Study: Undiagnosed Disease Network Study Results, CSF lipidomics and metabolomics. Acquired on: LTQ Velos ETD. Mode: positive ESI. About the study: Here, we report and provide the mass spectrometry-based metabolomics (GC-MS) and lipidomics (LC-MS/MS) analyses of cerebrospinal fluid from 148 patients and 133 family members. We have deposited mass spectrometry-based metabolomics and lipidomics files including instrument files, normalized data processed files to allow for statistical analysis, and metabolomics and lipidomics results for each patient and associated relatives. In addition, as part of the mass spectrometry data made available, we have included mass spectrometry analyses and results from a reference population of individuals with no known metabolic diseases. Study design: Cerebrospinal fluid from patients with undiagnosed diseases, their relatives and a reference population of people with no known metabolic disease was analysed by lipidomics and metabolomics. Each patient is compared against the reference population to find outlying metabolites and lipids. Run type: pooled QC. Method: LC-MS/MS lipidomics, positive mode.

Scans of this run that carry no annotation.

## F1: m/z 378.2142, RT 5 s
15 to 50% | 124.037; 132.017; 228.955; 355.085; 356.775; 360.218
over 50% | 97.065; 99.044; 115.076; 123.081; 354.926; 360.112

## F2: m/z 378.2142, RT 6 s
up to 15% | 111.126; 131.096; 138.988; 141.075; 155.104; 224.181; 248.978; 273.089; 283.188; 315.253; 318.172; 319.974; 325.283; 327.180; 332.327; 334.142
15 to 50% | 97.132; 99.010; 113.034; 115.078; 123.135; 157.095; 248.220; 293.055; 343.137; 350.207
over 50% | 360.197; 361.163

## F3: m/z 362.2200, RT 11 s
up to 15% | 95.133; 97.110; 99.124; 101.111; 111.098; 113.126; 123.141; 157.142; 285.234; 299.160; 302.319; 327.228
15 to 50% | 344.316
over 50% | 345.145

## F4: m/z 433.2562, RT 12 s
up to 15% | 123.130; 211.063; 273.182; 297.972; 301.149; 302.090; 303.129; 313.148; 346.079; 357.409; 359.304; 370.266; 371.214; 387.134; 390.165; 397.259; 398.251
15 to 50% | 275.143; 289.151; 320.698; 322.889; 335.112; 345.039; 373.175; 375.122; 389.205
over 50% | 415.142; 416.204

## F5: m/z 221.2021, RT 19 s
up to 15% | 109.115; 111.122; 113.135; 121.129; 125.118; 161.208; 165.163; 177.203; 193.208; 204.036
15 to 50% | 175.178; 179.051
over 50% | 203.104

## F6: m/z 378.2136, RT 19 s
15 to 50% | 94.000; 101.059; 103.108; 107.988; 142.100; 167.093; 221.765; 261.934; 295.047; 331.860; 349.809
over 50% | 97.065; 99.044; 115.076; 123.081; 172.971; 360.194

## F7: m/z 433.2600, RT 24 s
up to 15% | 123.164; 141.183; 211.127; 255.107; 271.178; 285.168; 289.110; 293.040; 317.017; 319.207; 359.286; 360.992; 371.113; 374.221; 391.260; 397.253
15 to 50% | 275.144; 313.091; 320.989; 322.968; 335.121; 345.209; 373.147; 375.263; 389.331; 398.263
over 50% | 415.193; 416.299

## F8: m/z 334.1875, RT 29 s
up to 15% | 109.082; 131.105; 139.167; 141.169; 181.090; 183.060; 204.177; 257.205; 267.211; 271.140; 274.179; 289.189
15 to 50% | 97.068; 99.071; 101.037; 111.128; 113.016; 115.109; 122.985; 149.134; 157.097; 167.139; 169.144; 171.149; 299.153; 316.244; 334.187
over 50% | 317.122

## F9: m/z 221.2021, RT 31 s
up to 15% | 105.065; 111.116; 113.068; 143.088; 159.168; 161.192; 189.195; 204.117
15 to 50% | 125.138; 163.150; 175.151; 179.104; 193.135
over 50% | 203.091

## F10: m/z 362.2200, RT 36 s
up to 15% | 97.073; 99.061; 113.031; 123.031; 141.136; 157.133; 215.187; 277.178; 285.151; 299.069; 302.054; 303.052; 327.224
15 to 50% | 344.269
over 50% | 345.153

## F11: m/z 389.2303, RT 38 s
up to 15% | 115.093; 138.057; 197.089; 215.069; 217.165; 231.199; 241.148; 259.151; 269.128; 289.253; 291.015; 301.101; 305.114; 326.251; 329.282; 330.006; 333.209; 344.197; 354.250; 369.150
15 to 50% | 331.137; 343.228; 345.214; 353.347
over 50% | 371.181; 372.287

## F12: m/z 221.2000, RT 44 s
up to 15% | 109.081; 159.179; 161.130; 163.137; 177.045; 193.145; 204.189
15 to 50% | 179.165
over 50% | 203.142

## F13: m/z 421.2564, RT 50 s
up to 15% | 123.128; 163.065; 203.101; 205.088; 219.188; 235.210; 251.062; 263.152; 293.245; 307.302; 317.126; 319.292; 321.244; 337.028; 347.199; 359.245; 362.256; 377.080; 385.283; 386.188; 391.163; 393.278
15 to 50% | 333.180; 361.212; 363.196; 375.265; 404.253
over 50% | 403.184

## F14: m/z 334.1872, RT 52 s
up to 15% | 111.014; 125.113; 127.084; 131.114; 137.091; 139.085; 141.125; 155.059; 165.195; 167.082; 187.115; 189.110; 204.075; 257.151; 271.249; 274.148
15 to 50% | 101.101; 109.092; 113.056; 115.031; 123.166; 149.045; 157.084; 169.042; 171.188; 299.124; 316.306
over 50% | 317.114

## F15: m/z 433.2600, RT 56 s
up to 15% | 127.138; 141.139; 239.204; 243.264; 245.220; 253.191; 271.109; 275.174; 288.100; 289.329; 313.220; 333.150; 349.057; 359.305; 370.375; 371.369; 373.149; 374.366; 375.228; 398.203; 405.385
15 to 50% | 321.058; 323.071; 345.187; 387.330; 397.173
over 50% | 415.186; 416.288

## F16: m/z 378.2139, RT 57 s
15 to 50% | 101.060; 131.070; 138.992; 164.855; 231.126; 254.994; 265.117; 318.695; 354.932; 360.116; 360.196
over 50% | 97.065; 99.044; 115.075

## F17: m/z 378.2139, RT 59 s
up to 15% | 95.082; 123.047; 131.037; 155.196; 164.171; 169.084; 171.158; 217.208; 220.978; 315.112; 318.994; 325.301; 332.292; 333.386; 334.256; 336.213; 337.225
15 to 50% | 99.092; 111.043; 113.093; 115.070; 141.100; 157.068; 293.099; 318.172; 343.202
over 50% | 360.187; 361.167

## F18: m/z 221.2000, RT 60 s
up to 15% | 111.125; 133.126; 135.127; 149.079; 165.182; 203.985
15 to 50% | 161.142; 175.197; 179.207
over 50% | 203.108

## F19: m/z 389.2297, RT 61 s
up to 15% | 123.072; 183.186; 193.249; 207.130; 213.200; 235.144; 245.146; 247.157; 257.127; 285.030; 289.265; 311.836; 315.156; 317.221; 326.299; 327.039; 341.357; 343.225; 347.400; 353.227; 357.220
15 to 50% | 269.144; 329.171; 331.162; 344.939; 354.192
over 50% | 371.128; 372.237

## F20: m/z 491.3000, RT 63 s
up to 15% | 217.000; 233.092; 257.301; 279.294; 283.188; 295.154; 299.347; 343.127; 345.112; 371.100; 389.259; 390.225; 393.206; 417.214; 428.229; 429.233; 432.362; 435.324; 448.190; 455.189
15 to 50% | 361.202; 403.204; 431.039; 433.219; 447.248; 456.262; 474.198
over 50% | 473.188

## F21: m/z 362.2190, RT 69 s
up to 15% | 99.067; 101.010; 111.084; 113.084; 115.067; 123.144; 157.152; 232.118; 299.200; 302.191; 303.075; 305.070; 317.276
15 to 50% | 327.173; 344.083
over 50% | 345.162

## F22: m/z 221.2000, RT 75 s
up to 15% | 111.121; 113.062; 147.178; 161.143; 165.113; 177.092; 185.215
15 to 50% | 163.191
over 50% | 203.184

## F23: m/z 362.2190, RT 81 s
up to 15% | 97.078; 101.068; 111.117; 112.931; 115.101; 123.048; 157.110; 285.197; 295.244; 299.200; 302.197; 303.160; 319.067; 326.240; 327.214
15 to 50% | 99.016; 344.282
over 50% | 345.128

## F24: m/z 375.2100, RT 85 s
up to 15% | 142.966; 163.082; 173.048; 189.164; 244.999; 247.105; 254.986; 261.107; 263.239; 271.149; 287.128; 291.011; 298.123; 301.103; 302.087; 303.224; 315.060; 316.109; 319.049; 329.023; 331.092; 339.106; 340.146; 344.918
15 to 50% | 317.120; 357.172; 358.197
over 50% | 375.209

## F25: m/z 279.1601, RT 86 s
up to 15% | 123.100; 151.188; 167.142; 191.155; 215.148; 217.206; 221.158; 223.014; 235.188; 237.165; 243.224; 251.161
15 to 50% | 149.109; 219.098; 233.190
over 50% | 205.163; 261.137

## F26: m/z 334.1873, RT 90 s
up to 15% | 95.074; 123.124; 131.175; 139.083; 141.168; 143.177; 155.169; 165.030; 173.170; 187.055; 204.117; 241.210; 257.223; 267.140; 271.236
15 to 50% | 97.125; 99.122; 101.061; 113.082; 115.058; 149.078; 157.099; 167.151; 169.076; 171.069; 299.251; 316.181
over 50% | 317.138

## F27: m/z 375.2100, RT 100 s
up to 15% | 177.229; 244.068; 255.050; 257.032; 261.085; 285.028; 287.282; 289.275; 297.263; 303.233; 312.151; 313.333; 319.090; 321.220; 329.218; 332.168; 333.740; 339.178; 340.115; 343.228; 345.216; 347.238
15 to 50% | 301.058; 315.094; 317.385; 331.219
over 50% | 357.213; 358.216

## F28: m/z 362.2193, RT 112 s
up to 15% | 99.080; 101.032; 113.090; 115.142; 123.097; 139.062; 157.072; 169.086; 232.239; 285.180; 299.081; 302.174; 302.996; 326.167; 327.192; 343.316
15 to 50% | 344.359
over 50% | 345.178

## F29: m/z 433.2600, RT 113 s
up to 15% | 127.148; 141.117; 209.046; 210.944; 227.022; 265.174; 271.150; 286.195; 301.191; 313.190; 319.042; 329.133; 349.014; 359.249; 370.299; 373.839; 405.103
15 to 50% | 289.264; 320.991; 322.926; 345.192; 373.101; 375.058; 387.110; 389.059; 397.304
over 50% | 415.175; 416.147

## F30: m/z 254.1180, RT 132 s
up to 15% | 147.079; 241.820; 241.834
15 to 50% | 102.076; 137.046; 156.137; 191.067; 208.092; 236.092; 236.127
over 50% | 195.186; 237.161

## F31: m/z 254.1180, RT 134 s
up to 15% | 208.113; 237.107
15 to 50% | 236.120
over 50% | 58.978

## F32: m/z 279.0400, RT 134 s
up to 15% | 205.106; 229.012; 236.153
15 to 50% | 183.083; 197.078; 243.015
over 50% | 201.053; 215.066; 247.001; 261.032

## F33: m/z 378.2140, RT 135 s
up to 15% | 99.041; 101.062; 114.979; 123.013; 157.003; 196.127; 197.164; 243.184; 248.167; 251.720; 315.145; 318.122; 320.157; 331.290; 332.267; 333.152; 334.176; 335.149; 342.279; 346.172; 355.035; 358.294; 370.325
15 to 50% | 343.141; 359.393
over 50% | 360.228; 361.094; 369.377

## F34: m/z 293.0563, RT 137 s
up to 15% | 117.010; 137.082; 147.021; 165.032; 183.043; 229.003
15 to 50% | 101.060; 119.071; 149.037; 167.048; 243.019
over 50% | 97.005; 197.058; 215.069

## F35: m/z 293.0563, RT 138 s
up to 15% | 243.007
15 to 50% | 197.046
over 50% | 215.047; 261.003; 275.037

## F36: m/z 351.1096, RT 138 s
up to 15% | 157.051; 163.177; 218.213; 219.164; 290.176; 291.180; 303.376; 305.281; 307.288; 308.297; 309.265; 315.224; 316.268; 319.269
15 to 50% | 210.122; 211.143; 293.210; 331.668; 332.309; 334.308
over 50% | 333.233

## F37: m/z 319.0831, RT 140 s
up to 15% | 95.102; 177.181; 215.206; 223.244; 229.202; 260.238; 261.272; 272.282; 275.206; 276.182; 277.109; 288.162; 291.307; 296.155; 309.002
15 to 50% | 151.178; 157.150; 228.186; 241.112; 243.198; 259.113; 265.260; 283.325; 286.211; 287.237; 300.311
over 50% | 301.246; 302.261

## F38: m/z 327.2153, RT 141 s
up to 15% | 140.108; 292.192; 292.227; 309.214; 310.239
15 to 50% | 154.123; 157.134; 171.150; 177.113
over 50% | 114.067; 133.087

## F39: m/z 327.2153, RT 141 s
up to 15% | 114.093; 171.156; 239.186; 283.225; 310.280
15 to 50% | 89.103; 133.092; 177.130; 221.149; 309.234; 318.348
over 50% | 214.170

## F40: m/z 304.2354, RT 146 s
up to 15% | 105.908; 140.904; 159.051; 164.122; 245.156; 275.184
15 to 50% | 214.143; 214.157
over 50% | 171.150; 215.148; 287.165

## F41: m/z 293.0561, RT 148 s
up to 15% | 117.010; 147.021; 165.031; 183.043; 229.003
15 to 50% | 101.060; 119.071; 149.037; 167.047; 243.019
over 50% | 97.005; 197.058; 215.069

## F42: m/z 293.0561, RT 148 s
up to 15% | 243.007
15 to 50% | 197.039
over 50% | 215.060; 260.981; 275.035

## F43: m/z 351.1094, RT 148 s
over 50% | 171.122; 210.110

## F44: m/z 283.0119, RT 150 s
up to 15% | 89.114; 195.186; 207.236; 221.088; 223.205; 239.155; 265.221
15 to 50% | 133.163; 177.117
over 50% | 283.013

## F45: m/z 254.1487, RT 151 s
up to 15% | 222.196; 237.245
over 50% | 179.148

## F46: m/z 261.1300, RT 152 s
up to 15% | 165.129; 225.162
over 50% | 183.028; 228.996

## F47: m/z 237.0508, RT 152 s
up to 15% | 87.120; 118.928; 123.126; 153.110; 163.194; 179.192; 193.091; 201.172; 208.150; 219.180; 220.276
15 to 50% | 205.058
over 50% | 237.049

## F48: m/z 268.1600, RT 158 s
up to 15% | 251.202
over 50% | 186.988; 193.096

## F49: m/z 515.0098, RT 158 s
15 to 50% | 104.993; 269.000
over 50% | 186.996

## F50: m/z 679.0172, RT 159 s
up to 15% | 104.993
15 to 50% | 186.996
over 50% | 269.000

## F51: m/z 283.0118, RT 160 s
up to 15% | 208.151
15 to 50% | 207.148
over 50% | 283.012
